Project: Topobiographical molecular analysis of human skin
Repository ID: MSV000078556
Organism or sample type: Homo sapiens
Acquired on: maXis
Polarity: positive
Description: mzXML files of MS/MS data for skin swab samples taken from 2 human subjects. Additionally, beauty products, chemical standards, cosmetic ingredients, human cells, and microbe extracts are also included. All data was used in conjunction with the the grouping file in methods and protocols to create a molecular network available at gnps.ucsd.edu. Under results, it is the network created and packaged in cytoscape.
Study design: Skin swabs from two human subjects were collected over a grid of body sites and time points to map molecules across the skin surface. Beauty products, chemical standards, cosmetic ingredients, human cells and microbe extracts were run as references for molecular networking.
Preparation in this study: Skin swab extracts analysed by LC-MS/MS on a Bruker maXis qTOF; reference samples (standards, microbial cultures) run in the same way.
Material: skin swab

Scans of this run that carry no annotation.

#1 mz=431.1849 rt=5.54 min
109.056 76
120.084 86
121.025 97
131.084 79
136.914 83
145.107 76
154.933 93
198.059 86
232.160 79
245.138 83
271.085 93
329.200 100
373.226 79
379.157 79

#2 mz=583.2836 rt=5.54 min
105.032 51
113.059 51
125.098 49
135.079 51
154.928 53
159.119 49
172.135 53
191.079 49
271.118 49
337.104 100
361.241 62
415.230 77
566.410 57
569.336 55

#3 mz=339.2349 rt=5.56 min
105.034 2
107.085 4
112.081 2
163.072 3
171.114 2
223.173 2
231.210 2
261.113 2
295.136 2
319.223 3
321.244 2
337.102 100
337.230 9

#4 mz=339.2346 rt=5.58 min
105.032 2
128.105 2
133.048 2
163.075 3
249.202 2
309.148 2
337.102 100
337.232 3

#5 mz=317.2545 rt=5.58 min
104.949 6
105.032 33
106.034 8
149.058 100
150.059 21
155.107 8
155.145 9
161.128 7
177.089 21
212.081 6
245.222 6
263.236 11
279.181 6
300.264 7

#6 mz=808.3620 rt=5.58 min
131.083 23
169.099 28
183.114 29
195.115 19
197.131 30
251.179 49
371.214 30
431.238 23
432.241 27
491.254 28
671.325 27
731.343 100
732.355 60
733.348 19

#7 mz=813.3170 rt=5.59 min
129.068 58
141.073 91
167.084 48
194.108 61
195.115 62
196.117 53
197.131 49
217.117 49
251.181 71
252.181 100
393.212 75
513.251 55
732.346 74
763.313 53

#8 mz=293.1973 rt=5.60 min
127.072 60
137.101 55
151.063 62
151.111 79
161.096 57
167.145 71
170.116 100
175.111 57
202.112 83
223.135 83
224.139 88
257.187 60
273.161 74
276.202 57

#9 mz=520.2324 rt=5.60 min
105.031 22
117.089 25
163.074 100
164.076 28
221.117 20
261.107 10
323.150 16
370.134 14
501.319 11
503.229 15
504.225 11
517.241 21
518.238 12
518.314 11

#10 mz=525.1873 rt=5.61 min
105.033 50
164.081 58
188.095 50
189.165 52
195.179 52
231.137 50
240.168 50
252.135 50
261.104 100
335.186 85
371.185 62
396.714 52
403.175 79
498.985 54

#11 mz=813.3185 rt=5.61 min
117.071 80
121.098 73
129.067 100
131.082 88
137.090 59
143.083 62
147.116 71
223.148 79
251.179 88
252.177 84
312.202 70
393.203 61
733.332 62
809.418 71

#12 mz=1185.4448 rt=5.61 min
131.086 58
443.251 46
563.301 58
623.317 77
705.322 46
765.346 100
885.389 77
945.408 66
1005.428 95
1006.426 54
1065.451 98
1066.448 74
1125.477 66
1181.550 52

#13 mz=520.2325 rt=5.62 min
95.080 7
105.033 29
106.034 9
117.090 22
140.043 7
163.073 100
164.076 16
221.115 27
239.126 8
265.112 9
279.161 7
361.078 7
369.129 18
517.223 13

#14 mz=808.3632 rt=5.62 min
117.071 35
119.085 36
131.083 43
167.083 43
195.110 53
209.131 33
224.154 32
251.174 60
311.201 54
365.145 29
371.214 51
431.243 54
731.344 100
732.348 60

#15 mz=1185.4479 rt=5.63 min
247.144 47
303.172 50
503.277 51
623.319 48
765.344 54
825.363 82
885.383 86
886.385 65
945.415 89
946.408 53
1005.432 83
1006.455 47
1065.449 100
1125.456 48

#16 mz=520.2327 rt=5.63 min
104.106 42
105.033 28
117.090 30
124.998 30
163.073 100
184.073 35
208.073 12
217.126 12
221.112 16
239.127 17
354.081 15
369.134 18
498.493 13
502.341 16

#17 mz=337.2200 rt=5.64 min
97.969 37
105.030 40
135.117 44
161.053 44
163.152 42
181.091 49
195.096 100
203.178 40
219.137 39
237.121 40
283.168 44
308.889 42
318.151 42
335.213 75

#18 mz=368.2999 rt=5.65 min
106.084 11
107.086 4
175.034 5
181.053 4
210.126 5
237.182 4
250.069 4
277.210 7
307.263 28
308.262 12
332.230 5
351.250 6
365.138 6
366.135 100

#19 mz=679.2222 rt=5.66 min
146.095 3
167.096 3
335.217 3
337.102 58
338.106 13
343.120 3
365.133 100
366.137 28
367.140 5
369.166 3
505.307 3
545.350 3
561.645 3
677.312 5

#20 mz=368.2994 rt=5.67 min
105.034 6
106.084 13
135.116 6
169.081 5
211.136 5
229.131 6
307.262 13
308.267 8
309.243 6
329.167 6
349.198 6
353.261 6
365.136 12
366.136 100

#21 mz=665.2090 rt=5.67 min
139.080 5
221.137 8
337.100 43
337.237 5
338.105 17
351.117 100
352.118 19
365.130 19
366.131 8
397.222 5
427.106 5
462.283 5
505.289 5
663.318 7

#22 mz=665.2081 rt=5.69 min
155.094 6
161.010 6
189.040 6
222.016 6
301.133 6
337.102 76
338.106 29
351.119 100
352.122 40
353.128 9
365.135 32
366.133 9
542.114 6
663.409 8

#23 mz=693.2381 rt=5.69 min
164.116 6
175.098 5
241.145 5
351.119 85
352.122 14
365.133 100
365.191 6
366.136 27
367.136 9
367.242 6
382.120 6
550.553 5
675.408 7
691.358 7

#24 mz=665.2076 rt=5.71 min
105.072 11
133.083 12
141.110 21
163.076 16
175.105 11
211.052 11
251.044 13
337.100 99
338.107 13
351.118 100
352.121 41
413.266 11
547.325 11
561.209 14

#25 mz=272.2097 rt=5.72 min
90.054 69
95.084 89
97.894 11
109.100 56
112.045 10
123.113 25
125.092 11
165.160 29
177.089 20
183.171 100
184.176 30
201.100 11
237.148 13
255.173 11

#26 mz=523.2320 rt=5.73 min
101.059 7
105.031 31
111.044 7
123.044 8
177.089 100
178.093 16
201.110 45
202.116 9
377.194 58
378.196 22
379.197 5
401.213 16
402.217 4
505.239 14

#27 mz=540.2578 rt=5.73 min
105.032 17
111.043 6
123.044 6
177.089 100
178.092 11
201.110 42
202.115 8
272.219 30
377.194 46
378.197 12
395.206 6
401.215 13
505.238 9
523.250 11

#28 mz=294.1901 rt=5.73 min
109.101 74
123.127 66
149.133 74
151.107 66
153.029 100
155.102 68
169.109 63
224.133 63
271.154 66
275.196 92
277.184 58
277.215 63
284.183 63
291.197 79

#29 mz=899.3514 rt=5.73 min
95.083 54
117.066 51
123.079 55
129.068 72
145.098 76
172.117 55
185.135 79
221.132 60
277.192 100
316.182 56
337.213 87
479.240 67
539.257 69
599.283 55

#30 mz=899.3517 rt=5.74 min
117.065 74
119.081 95
130.071 49
131.087 86
169.099 52
197.128 79
207.112 65
220.117 48
235.144 53
277.193 100
337.212 60
479.255 79
599.265 73
895.422 56

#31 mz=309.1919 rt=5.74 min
123.041 6
149.092 6
193.120 100
193.154 4
194.121 13
195.118 7
201.112 6
204.092 4
250.147 4
263.238 4
275.200 5
291.190 12
292.197 6
293.213 7

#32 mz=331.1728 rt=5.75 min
95.086 3
105.032 24
109.103 3
120.087 3
135.081 3
139.078 3
149.058 100
150.062 15
163.144 3
201.109 3
211.130 5
212.104 3
238.006 3
272.223 3

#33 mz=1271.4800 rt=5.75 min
529.294 26
530.291 29
851.373 47
911.415 34
1031.443 51
1032.454 52
1091.469 99
1092.463 32
1151.488 100
1152.490 28
1211.503 77
1212.521 37
1267.561 47
1268.579 43

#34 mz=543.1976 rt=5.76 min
177.090 75
197.013 52
301.927 60
337.106 63
344.255 52
370.187 62
377.189 58
401.209 71
463.138 52
498.489 100
505.356 54
507.494 98
523.359 69
541.310 58

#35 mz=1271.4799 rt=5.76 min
219.116 40
233.122 34
851.375 36
912.395 42
971.412 52
1031.438 69
1091.464 67
1092.464 37
1151.481 100
1152.495 59
1211.510 59
1212.503 67
1213.528 52
1267.564 55

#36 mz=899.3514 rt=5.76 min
111.079 41
119.082 54
167.082 62
207.121 66
215.071 51
239.103 41
337.213 56
338.213 53
479.231 100
599.275 76
659.296 46
679.030 46
719.325 54
897.462 51

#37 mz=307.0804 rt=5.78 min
151.109 6
153.089 23
163.072 27
165.087 19
171.098 12
179.103 22
193.119 9
201.109 15
213.126 6
245.185 10
263.199 15
273.181 13
291.192 100
292.196 15

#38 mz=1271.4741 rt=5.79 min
167.085 37
213.123 42
852.392 55
971.421 82
1031.443 60
1091.478 87
1092.463 84
1151.493 82
1152.492 79
1153.480 37
1211.501 66
1212.517 100
1267.559 51
1269.608 38

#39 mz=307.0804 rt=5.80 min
105.031 24
121.097 11
135.076 11
145.099 10
151.112 11
163.073 100
165.089 26
179.103 17
205.195 11
211.078 13
245.193 20
263.200 14
268.086 11
291.194 79

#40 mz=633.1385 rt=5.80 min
105.031 2
163.072 5
307.092 100
308.094 18
309.096 3
349.057 46
350.062 11
351.069 2

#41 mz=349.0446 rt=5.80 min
108.088 18
137.092 24
151.093 41
152.056 20
154.078 25
163.076 25
229.047 23
266.133 22
307.093 100
309.201 28
311.179 19
325.133 19
329.081 27
347.216 25

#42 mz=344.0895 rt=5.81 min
105.032 8
152.060 19
153.065 4
163.074 21
164.077 4
168.055 4
187.035 2
215.023 5
228.092 3
233.035 5
251.046 4
327.077 100
328.079 14
329.082 2

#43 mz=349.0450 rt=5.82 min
129.056 75
136.058 58
149.063 58
154.073 61
167.065 69
191.112 69
193.975 67
267.074 61
277.105 53
299.207 97
307.092 97
311.207 58
329.076 100

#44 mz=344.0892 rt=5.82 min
105.032 24
106.033 2
152.059 7
153.067 3
163.073 40
164.076 6
168.056 7
215.022 4
227.083 3
228.091 3
233.031 4
251.043 4
327.076 100
328.079 16

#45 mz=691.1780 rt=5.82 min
125.094 3
159.114 4
177.092 3
220.156 4
337.098 3
365.134 100
366.137 29
367.144 11
367.239 3
429.195 3
460.758 3
640.221 3
687.773 4
689.324 4

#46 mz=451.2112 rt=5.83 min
107.088 81
131.081 100
135.076 89
227.059 81
228.094 96
280.109 93
287.197 89
319.227 96
343.120 93
397.245 81
406.752 100
413.306 89
431.257 89
449.278 100

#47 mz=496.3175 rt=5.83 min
91.054 14
104.106 57
125.000 24
166.059 21
172.122 17
177.090 23
184.070 100
185.079 21
239.087 18
261.111 23
313.267 22
334.087 14
478.331 50
479.335 16

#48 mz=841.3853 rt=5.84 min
95.088 56
117.069 56
127.072 86
165.087 63
198.120 58
201.107 100
349.205 60
369.155 60
401.221 74
569.251 81
623.303 58
696.721 74
837.444 86
839.555 58

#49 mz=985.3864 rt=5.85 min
171.116 70
193.100 80
209.128 77
303.212 76
304.209 76
445.230 61
505.247 68
626.287 63
685.316 66
745.334 80
865.369 70
905.426 70
981.467 78
982.464 100

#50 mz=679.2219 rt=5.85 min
95.082 3
118.080 4
153.093 3
163.077 3
337.102 44
338.104 18
339.109 6
365.134 100
366.136 42
367.131 6
368.141 3
441.206 3
469.220 3
559.240 3

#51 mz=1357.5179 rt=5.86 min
121.099 40
556.310 45
998.445 50
1057.461 46
1058.473 57
1119.481 42
1177.500 66
1237.522 81
1238.535 67
1239.533 39
1297.548 71
1298.550 100
1352.621 45
1353.642 47

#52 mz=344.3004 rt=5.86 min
105.031 27
106.034 7
106.086 6
107.041 4
163.074 100
164.077 23
180.062 4
229.140 3
241.194 3
243.119 4
273.974 4
283.260 11
327.076 6
328.208 4

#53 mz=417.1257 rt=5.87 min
105.028 49
107.082 45
131.084 45
149.056 55
160.988 49
201.106 57
210.126 49
213.174 47
273.028 73
274.171 49
332.672 51
373.145 49
397.247 47
401.211 100

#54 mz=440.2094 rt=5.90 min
105.032 19
163.073 12
177.089 100
177.134 10
202.159 9
215.030 8
220.989 8
266.253 10
277.175 8
301.162 20
302.164 9
323.107 8
340.940 9
348.177 9

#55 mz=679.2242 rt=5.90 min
105.033 3
317.175 2
335.185 4
337.103 100
337.197 3
338.106 19
338.269 3
339.110 4
353.200 2
365.134 67
366.137 14
367.145 3
508.252 2
677.334 5

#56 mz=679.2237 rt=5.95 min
337.103 100
338.105 16
339.104 4
365.134 70
366.136 18
367.139 5

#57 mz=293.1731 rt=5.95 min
98.983 16
110.978 8
115.052 6
123.115 6
135.072 7
145.063 6
153.030 100
153.090 8
171.041 6
173.132 7
213.046 6
220.112 7
235.010 6
291.160 7

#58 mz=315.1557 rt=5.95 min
105.032 50
139.109 6
149.058 100
150.061 19
158.005 5
162.979 6
174.950 4
175.009 12
177.087 13
231.110 5
259.218 4
269.928 5
313.158 12
313.204 5

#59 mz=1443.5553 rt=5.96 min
129.070 25
1203.529 33
1204.519 29
1263.523 59
1264.551 34
1323.555 51
1324.557 68
1325.565 25
1383.578 50
1384.586 100
1385.589 46
1386.601 26
1439.671 27
1440.659 38

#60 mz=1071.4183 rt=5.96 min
105.069 57
145.097 58
148.118 61
389.247 100
449.268 64
652.315 57
711.329 72
771.351 86
772.361 67
831.375 59
891.390 72
952.421 91
1067.505 88
1068.508 64

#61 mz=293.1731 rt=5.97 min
98.981 30
111.045 8
125.096 7
150.026 9
153.030 100
153.132 10
154.034 13
157.046 7
181.120 8
193.120 7
210.091 7
219.202 9
235.199 7
291.156 8

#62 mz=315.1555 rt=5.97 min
105.032 31
106.032 4
106.088 4
123.119 4
127.009 4
149.058 100
150.061 10
177.087 12
178.099 4
241.068 4
253.137 4
313.165 8
313.218 5
313.304 5

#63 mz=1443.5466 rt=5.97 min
233.115 31
1143.503 37
1203.531 39
1204.540 31
1263.536 31
1323.562 100
1324.566 52
1325.559 28
1383.586 84
1384.588 80
1385.591 39
1438.651 31
1439.690 32
1440.635 31

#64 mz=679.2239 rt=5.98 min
132.037 4
329.698 3
337.101 70
338.105 15
339.108 4
365.133 100
366.137 39
367.143 6
368.139 4
379.115 5
383.118 4
444.092 3
504.560 4
676.395 5

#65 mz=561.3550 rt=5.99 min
106.033 29
119.082 29
121.064 41
210.120 29
233.187 30
234.186 34
261.102 100
277.212 32
337.099 34
363.173 48
541.410 29
552.863 95
553.365 84
559.361 30

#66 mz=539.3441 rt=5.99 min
121.062 77
177.110 37
193.126 37
233.188 62
277.215 37
451.220 37
507.266 35
510.002 41
530.849 100
531.352 36
531.852 47
533.831 59
537.203 78
537.331 32

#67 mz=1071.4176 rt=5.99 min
119.082 43
231.119 46
389.248 100
531.273 49
711.333 63
712.344 49
771.346 54
891.401 66
951.404 48
990.463 55
1066.651 60
1067.495 52
1068.502 94
1069.448 57

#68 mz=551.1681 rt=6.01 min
105.032 36
106.037 3
149.058 100
150.060 8
193.084 46
194.087 10
261.106 2
341.100 10
385.128 4

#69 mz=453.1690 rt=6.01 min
105.032 27
106.035 4
115.074 37
116.077 5
123.040 5
177.088 100
178.092 17
277.216 4
295.072 5
315.178 15
316.177 6
377.196 13
378.191 5
437.214 4

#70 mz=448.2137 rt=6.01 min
105.032 95
119.089 10
133.085 24
149.059 53
163.073 100
164.075 28
164.115 10
196.141 9
209.115 10
226.126 10
233.191 11
253.156 13
295.069 10
343.128 10

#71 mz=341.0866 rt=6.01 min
105.032 71
106.033 9
129.059 6
155.072 5
163.073 100
164.077 17
173.049 5
201.038 5
218.067 5
220.210 5
233.227 6
235.199 5
251.242 6
339.108 16

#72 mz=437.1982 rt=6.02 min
105.031 26
115.075 29
116.077 3
123.042 3
177.089 100
178.092 17
315.175 15
316.179 3
377.192 9
378.196 3
434.250 2
434.750 3
435.273 4

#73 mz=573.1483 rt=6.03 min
105.031 71
223.099 29
233.077 38
265.993 26
321.105 27
365.131 100
366.137 35
405.246 27
421.226 34
427.114 36
512.253 29
529.006 29
537.341 29
559.389 46

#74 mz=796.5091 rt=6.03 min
121.082 53
131.083 45
141.068 45
151.109 48
177.123 72
233.187 100
255.089 41
277.212 74
321.208 52
340.111 45
365.133 88
411.215 43
626.716 50
779.511 95

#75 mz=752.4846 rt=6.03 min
107.049 35
121.067 33
124.078 21
179.005 22
217.170 26
233.189 50
261.171 22
277.223 24
365.132 46
444.101 33
579.291 23
735.480 42
736.490 100
737.504 23

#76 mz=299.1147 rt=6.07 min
105.032 31
106.034 4
123.043 4
177.090 100
178.092 13

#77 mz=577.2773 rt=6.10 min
101.059 4
105.032 32
111.043 8
123.043 5
177.058 5
177.089 100
178.093 8
183.097 4
201.108 3
255.157 3
377.191 17
378.193 4
402.218 4
455.263 4

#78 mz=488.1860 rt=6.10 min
105.032 4
177.089 7
226.082 5
241.072 2
257.067 7
275.078 10
281.102 2
317.131 100
318.135 7
361.093 2
385.114 4
457.172 17
458.176 5

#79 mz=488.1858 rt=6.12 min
105.032 6
177.087 10
226.081 5
257.067 10
275.079 9
293.085 3
317.131 100
318.133 7
320.134 5
338.041 3
379.109 3
385.113 4
457.173 18
458.176 3

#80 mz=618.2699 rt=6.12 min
101.058 15
111.042 13
129.053 12
177.089 13
201.112 17
221.075 10
275.071 12
317.134 13
320.135 21
403.222 15
438.354 13
601.319 100
602.324 21
603.311 11

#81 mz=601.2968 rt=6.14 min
101.058 20
111.042 49
112.046 4
129.053 14
163.074 3
165.089 4
183.099 8
201.110 100
202.113 9
255.156 6
365.135 8
366.133 3
401.214 16
529.258 3

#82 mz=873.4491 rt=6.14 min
101.061 50
111.039 88
147.062 70
147.115 52
201.109 100
259.042 56
273.169 66
275.087 50
371.028 58
465.244 56
473.268 98
575.769 50
600.678 52
711.875 50

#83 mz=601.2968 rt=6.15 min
101.058 13
111.042 45
112.045 8
121.060 4
129.054 13
147.076 4
155.104 4
201.110 100
202.115 15
261.106 11
320.139 4
365.133 38
401.214 11
529.263 6

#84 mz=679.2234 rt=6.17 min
319.190 2
337.102 51
338.106 9
339.109 2
365.133 100
366.137 21
367.142 7

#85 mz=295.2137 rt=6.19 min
107.087 18
119.083 15
135.075 12
141.125 12
151.111 31
152.110 12
164.156 13
175.148 14
187.147 14
231.207 18
249.219 12
259.203 18
277.214 100
278.218 27

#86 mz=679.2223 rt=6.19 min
130.073 2
319.188 2
320.197 2
337.103 68
337.203 3
338.100 9
365.133 100
366.136 34
367.144 4
367.238 5
677.370 2

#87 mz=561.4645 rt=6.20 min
93.069 77
97.103 71
109.100 83
121.060 77
121.100 71
135.120 74
149.131 71
159.114 91
321.290 86
365.136 100
376.232 83
401.210 77
419.386 71
543.463 89

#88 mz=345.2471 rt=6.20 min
105.032 49
106.036 5
129.052 5
163.074 100
164.078 22
255.191 3

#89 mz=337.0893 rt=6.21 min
105.034 9
139.014 9
141.163 9
163.068 9
177.034 11
213.090 10
217.096 10
254.252 10
313.037 10
319.042 9
319.194 15
321.283 10
335.122 100
335.214 18

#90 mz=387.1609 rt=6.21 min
103.057 41
105.067 38
175.079 48
177.089 100
179.098 38
186.987 48
207.171 45
226.192 41
238.074 39
249.129 41
251.047 38
322.221 39
350.268 52
385.296 59

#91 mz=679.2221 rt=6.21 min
337.103 31
338.103 9
365.133 100
366.137 20
367.140 4
